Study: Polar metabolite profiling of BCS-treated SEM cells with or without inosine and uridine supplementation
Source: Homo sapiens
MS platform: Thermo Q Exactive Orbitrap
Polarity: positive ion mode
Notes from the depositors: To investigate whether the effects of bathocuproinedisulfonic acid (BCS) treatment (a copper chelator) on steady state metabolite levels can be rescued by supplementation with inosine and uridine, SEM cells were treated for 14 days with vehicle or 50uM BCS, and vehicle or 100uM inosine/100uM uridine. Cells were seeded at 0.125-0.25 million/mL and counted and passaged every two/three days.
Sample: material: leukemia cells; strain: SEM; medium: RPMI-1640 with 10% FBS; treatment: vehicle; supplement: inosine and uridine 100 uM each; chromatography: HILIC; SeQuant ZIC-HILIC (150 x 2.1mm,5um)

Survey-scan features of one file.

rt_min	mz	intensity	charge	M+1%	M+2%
0.21	253.104	2.3e6	-	-	-
0.23	283.078	7.2e5	-	-	-
0.27	269.099	1.4e7	1	18	4
0.49	171.149	1.7e6	-	-	-
0.51	274.274	7.2e5	-	-	-
0.61	71.939	8.1e5	-	-	-
1.03	171.149	1.6e6	-	-	-
1.09	171.149	1.6e6	-	-	-
1.19	71.939	7.6e5	-	-	-
1.23	85.076	7.4e5	-	-	-
1.43	171.149	1.6e6	-	-	-
1.85	777.507	1.2e6	2	85	-
1.85	854.570	9.0e5	2	58	-
1.87	559.367	1.7e6	-	-	-
1.87	603.059	1.4e6	3	87	-
1.87	727.463	1.1e6	-	-	-
1.87	887.565	1.0e6	-	-	-
1.87	632.743	9.9e5	-	-	-
1.87	895.570	7.8e5	1	68	-
1.87	647.084	7.8e5	3	101	-
1.89	741.478	5.2e6	2	79	-
1.89	763.491	4.9e6	2	77	-
1.89	807.517	3.4e6	1	40	-
1.89	675.438	3.4e6	2	81	-
1.89	653.427	2.8e6	2	74	-
1.89	833.589	1.7e6	-	-	-
1.89	518.369	1.7e6	1	28	-
1.89	733.983	1.3e6	2	45	-
1.89	544.358	1.3e6	-	-	-
1.89	689.454	1.1e6	1	53	-
1.89	534.357	1.1e6	-	-	-
1.89	529.682	1.0e6	-	-	-
1.89	788.541	9.5e5	-	-	-
1.89	713.948	9.3e5	-	-	-
1.89	843.545	9.0e5	2	72	-
1.89	771.487	8.0e5	-	-	-
1.89	882.604	7.6e5	1	51	-
1.89	846.575	7.1e5	2	80	-
1.91	391.284	5.8e6	1	24	-
1.91	785.504	4.6e6	2	80	-
